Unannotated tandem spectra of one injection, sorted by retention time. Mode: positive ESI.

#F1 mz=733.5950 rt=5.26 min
s, >30%: [184.0729,675.5400]
m, 10-30%: [733.5898]

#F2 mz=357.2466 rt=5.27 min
s, >30%: [162.9453,357.2477]
m, 10-30%: [236.2403,348.2450]
w, <10%: [118.9208,184.0744,240.0269,240.0398,256.2607,283.2643,284.2639,294.1995,340.3415,348.2639]

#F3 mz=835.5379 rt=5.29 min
s, >30%: [493.4742,575.4966,817.5837]
m, 10-30%: [237.2402,492.4814,655.5253,773.4947,775.5375,835.5272]
w, <10%: [236.2398,475.4753,503.2855,511.4844,776.4949]

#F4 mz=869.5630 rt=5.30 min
s, >30%: [675.5390]
m, 10-30%: [184.0730,869.5602]
w, <10%: [697.5342]

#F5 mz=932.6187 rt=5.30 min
s, >30%: [259.1678,859.5280,915.5923,932.6148]
m, 10-30%: [841.5103,897.5945]
w, <10%: [581.3628,637.4044,697.5318,785.4429,803.4481,803.4901,872.4581,897.5715]

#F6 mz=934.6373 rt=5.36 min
s, >30%: [934.6367]
m, 10-30%: [527.2962,637.2969,693.3588,731.4094,749.4218]
w, <10%: [415.1733,471.2359,563.2254,581.2350,619.2879,639.4222,675.3460,805.4813]

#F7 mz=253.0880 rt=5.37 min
s, >30%: [59.0632,116.9682,195.0363]
m, 10-30%: [253.0882]
w, <10%: [88.9379,114.9534,134.9783]

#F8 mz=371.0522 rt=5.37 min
s, >30%: [116.9689,195.0360,371.0539]
m, 10-30%: [59.0635,162.9507,268.2662,268.9509,310.9980,329.0097,361.7539]
w, <10%: [222.0208,263.2554,294.9951,353.0579]

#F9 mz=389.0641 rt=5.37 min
s, >30%: [195.0360]
m, 10-30%: [116.9685,371.0542]
w, <10%: [134.9781,389.0633]

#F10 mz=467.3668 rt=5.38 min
s, >30%: [467.3641]
m, 10-30%: [381.2968]
w, <10%: [195.0381,232.9908,356.9762,435.3398,435.3538,444.2314]

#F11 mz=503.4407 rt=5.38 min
s, >30%: [59.0633,429.3741]
m, 10-30%: [165.0912,177.0877,191.1054,193.0830,309.2029,429.3979]
w, <10%: [71.0899,101.0614,195.0362,486.3745]

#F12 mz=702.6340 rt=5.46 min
s, >30%: [184.0736]
m, 10-30%: [185.0765]
w, <10%: [125.0006,684.5473,700.3082]

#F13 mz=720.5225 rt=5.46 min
s, >30%: [720.5286]
m, 10-30%: [184.0741]
w, <10%: [185.0673,185.0798,500.4826,518.4865,518.5109,680.4171,690.9738,691.0038]

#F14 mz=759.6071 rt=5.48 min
s, >30%: [184.0728,701.5547]
w, <10%: [185.0750]

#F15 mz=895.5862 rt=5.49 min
s, >30%: [701.5554]
m, 10-30%: [184.0730,895.5927]
w, <10%: [723.5293]

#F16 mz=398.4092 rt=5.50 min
s, >30%: [59.0623]
m, 10-30%: [398.4091]
w, <10%: [338.9694,340.3527,381.2341,381.3371]

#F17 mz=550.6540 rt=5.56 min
s, >30%: [59.0626,89.0596,104.0766,133.0877,239.1435,351.2683,356.3654,365.3277,430.3748]
m, 10-30%: [239.1605,365.3000,515.3143,533.2960]
w, <10%: [57.0738]

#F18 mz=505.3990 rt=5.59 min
s, >30%: [59.0629,505.4001]
w, <10%: [445.3683]

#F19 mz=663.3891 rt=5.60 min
s, >30%: [217.0176,469.3637,663.3925]
w, <10%: [469.3183,522.4573]

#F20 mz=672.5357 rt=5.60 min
s, >30%: [236.2366,654.5349,655.4369,655.4615,672.5273]
m, 10-30%: [119.0844,264.2697,341.2998,492.4659,492.4840,510.5007]
w, <10%: [120.0868,474.4649,655.4043]

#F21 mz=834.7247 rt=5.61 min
s, >30%: [184.0742,469.3579,749.5560,776.5619]
m, 10-30%: [195.0334,388.3486,389.0549,600.4907,600.5129,649.5149,711.5536,775.5876,776.4841,776.6053]

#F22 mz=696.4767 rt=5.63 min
s, >30%: [679.4522]
m, 10-30%: [119.0868,637.4872]
w, <10%: [133.0658,383.3216,411.2996,545.3768,559.3418,581.5412,636.0070]

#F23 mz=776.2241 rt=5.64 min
s, >30%: [184.0728,355.0691,371.1009,776.2292]
m, 10-30%: [281.0516,341.0207,429.0834,445.1190,593.4468,717.4362,741.1915]
w, <10%: [297.0803,503.1152,711.5410]

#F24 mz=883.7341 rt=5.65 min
s, >30%: [469.3600,689.5543]
m, 10-30%: [184.0728,437.3585,883.7322]

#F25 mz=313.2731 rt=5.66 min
s, >30%: [149.0252,313.2747]
m, 10-30%: [91.0558]
w, <10%: [57.0740,59.0642,65.0449,81.0721,109.0990,135.1192,205.0870,257.2471,257.2582,296.1917]

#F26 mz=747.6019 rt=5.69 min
s, >30%: [184.0724,689.5543,747.6000]
w, <10%: [671.5544,729.5873]

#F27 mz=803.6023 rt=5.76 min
s, >30%: [803.5984]
m, 10-30%: [184.0730]
w, <10%: [219.1760,220.1783,253.0869,619.4550,619.4779,620.4749,730.5494,744.4639,752.5162,785.5911,801.0078,801.0627]

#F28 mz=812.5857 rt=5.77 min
s, >30%: [754.5326,812.5828]
m, 10-30%: [184.0737]

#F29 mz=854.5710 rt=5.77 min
s, >30%: [854.5661]
m, 10-30%: [184.0737,577.5156]
w, <10%: [837.5486,851.8166]

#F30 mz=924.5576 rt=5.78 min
s, >30%: [730.5335]
m, 10-30%: [184.0734,924.5624]

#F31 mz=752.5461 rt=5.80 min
s, >30%: [569.4530,693.4416]
m, 10-30%: [146.9830,547.4708]
w, <10%: [184.0738,750.1207]

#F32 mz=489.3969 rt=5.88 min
s, >30%: [429.3729,489.3934]
m, 10-30%: [177.0888]
w, <10%: [59.0633,131.0855,149.0982,165.0915,191.1399,205.1204,219.1435,221.1564,233.1575,237.0823,289.2147]

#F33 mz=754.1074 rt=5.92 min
s, >30%: [184.0740,726.5496]
m, 10-30%: [666.4805,667.4842,703.5659,704.5822,705.5742,727.5669,744.4623]
w, <10%: [542.4865,619.5031,620.4664,703.5972,725.5422]

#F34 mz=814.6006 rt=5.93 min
s, >30%: [756.5490]
m, 10-30%: [184.0737,814.6028]

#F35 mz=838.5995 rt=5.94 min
s, >30%: [780.5479]
m, 10-30%: [184.0735,838.6016]

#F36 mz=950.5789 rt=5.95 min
s, >30%: [756.5493]
m, 10-30%: [184.0739,950.5746]

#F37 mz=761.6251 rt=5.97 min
s, >30%: [703.5698]
m, 10-30%: [184.0731,761.6207]

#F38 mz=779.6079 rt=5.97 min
s, >30%: [184.0727,596.4678,720.4564]
m, 10-30%: [574.4930,756.5467]
w, <10%: [146.9810,573.4796,595.4793,619.4544,757.5632,761.6000,777.0078]

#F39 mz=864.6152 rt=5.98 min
s, >30%: [806.5630]
m, 10-30%: [184.0730,864.6160]

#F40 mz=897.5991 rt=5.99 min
s, >30%: [703.5706]
m, 10-30%: [184.0730,897.5961]

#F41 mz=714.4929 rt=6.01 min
s, >30%: [184.0736,573.4852,666.4800,703.5719]
m, 10-30%: [542.4879]

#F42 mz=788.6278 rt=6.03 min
s, >30%: [788.6194]
m, 10-30%: [184.0735,647.4995,730.5350]
w, <10%: [125.0005,361.2756,603.5323,770.6138,780.5469]

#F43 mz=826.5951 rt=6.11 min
s, >30%: [768.5457,826.5853]
m, 10-30%: [184.0719]
w, <10%: [767.4508]

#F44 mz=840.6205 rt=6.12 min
s, >30%: [782.5632]
m, 10-30%: [184.0729,840.6147]

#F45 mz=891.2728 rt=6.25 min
s, >30%: [832.5829,833.5793,891.2761]
m, 10-30%: [59.0641,184.0734,831.5108,831.5505]
w, <10%: [550.3262,733.5623,832.6236,833.5337]

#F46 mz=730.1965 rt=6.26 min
s, >30%: [184.0728]
w, <10%: [125.0001,185.0762,712.5727]

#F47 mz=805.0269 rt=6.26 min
s, >30%: [184.0729,783.5670,784.5710]
m, 10-30%: [621.4791,745.4637,746.4748,782.5652,785.5812,805.0267]
w, <10%: [185.0757,599.5154,622.4910,745.4926,785.5547]

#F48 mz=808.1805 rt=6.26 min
s, >30%: [184.0729]
m, 10-30%: [185.0761]
w, <10%: [86.0975,124.9999,186.0775,804.9758,805.9727]

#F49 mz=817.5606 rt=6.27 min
s, >30%: [184.0726,806.5612]
m, 10-30%: [645.4792,759.5685,769.4708,807.5681,808.5733,809.5764]
w, <10%: [185.0750,550.3308,623.4980,810.5593,810.5985]

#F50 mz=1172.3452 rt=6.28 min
s, >30%: [732.5474,806.5614,1172.3287]
m, 10-30%: [782.5590,807.5615]
w, <10%: [184.0730,733.5476,754.5170,756.5490,770.5625,804.5458,805.5473,828.5464,829.5567]

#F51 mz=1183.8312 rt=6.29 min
s, >30%: [782.5630,804.5384,806.5687,828.5474,1183.8214]
m, 10-30%: [184.0713,744.5458,745.4816,754.5253,780.5505,783.5554,806.5391,807.5706,829.5430]

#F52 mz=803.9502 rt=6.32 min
s, >30%: [184.0730,782.5613,783.5658]
m, 10-30%: [758.5649,784.5720]
w, <10%: [185.0755,621.4797,745.4721]

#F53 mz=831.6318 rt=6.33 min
s, >30%: [184.0727,831.6312]
m, 10-30%: [758.5695]
w, <10%: [185.0717,648.4847,648.4960,745.4824,771.4769,771.5161,772.4811,782.5494,814.5735,829.0355]

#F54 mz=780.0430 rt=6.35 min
s, >30%: [184.0726,758.5643,759.5671,760.5701]
w, <10%: [185.0763,597.4824,721.4762]

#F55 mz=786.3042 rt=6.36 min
s, >30%: [184.0730,185.0762,186.0771]
w, <10%: [125.0001,187.0810]

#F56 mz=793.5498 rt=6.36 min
s, >30%: [184.0728,758.5645,782.5623]
m, 10-30%: [185.0759,621.4801,759.5726,760.5721,780.5495,783.5728,784.5637,785.5784]
w, <10%: [608.5624,745.4716,786.5761]

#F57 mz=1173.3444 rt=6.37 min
s, >30%: [758.5657,782.5661,806.5612]
m, 10-30%: [184.0730,780.5508,781.5519,783.5635,804.5492,805.5469]
w, <10%: [759.5602,807.5538,808.5788,828.5517,829.5647]

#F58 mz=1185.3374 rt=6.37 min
s, >30%: [758.5723,780.5464,782.5621,806.5759]
m, 10-30%: [184.0739,783.5690,804.5554,805.5614,806.5519,807.5583,828.5745,829.5969,830.5578,1185.3436]

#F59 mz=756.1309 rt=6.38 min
s, >30%: [184.0728]
w, <10%: [86.0979,185.0743]

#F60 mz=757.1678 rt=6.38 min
s, >30%: [184.0732]
m, 10-30%: [185.0765,733.5529]
w, <10%: [146.9823,502.3315,732.5300,755.5273]

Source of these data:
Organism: Homo sapiens
Method: positive mode QTOF
Material: fasted plasma
Clinical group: healthy control
Title: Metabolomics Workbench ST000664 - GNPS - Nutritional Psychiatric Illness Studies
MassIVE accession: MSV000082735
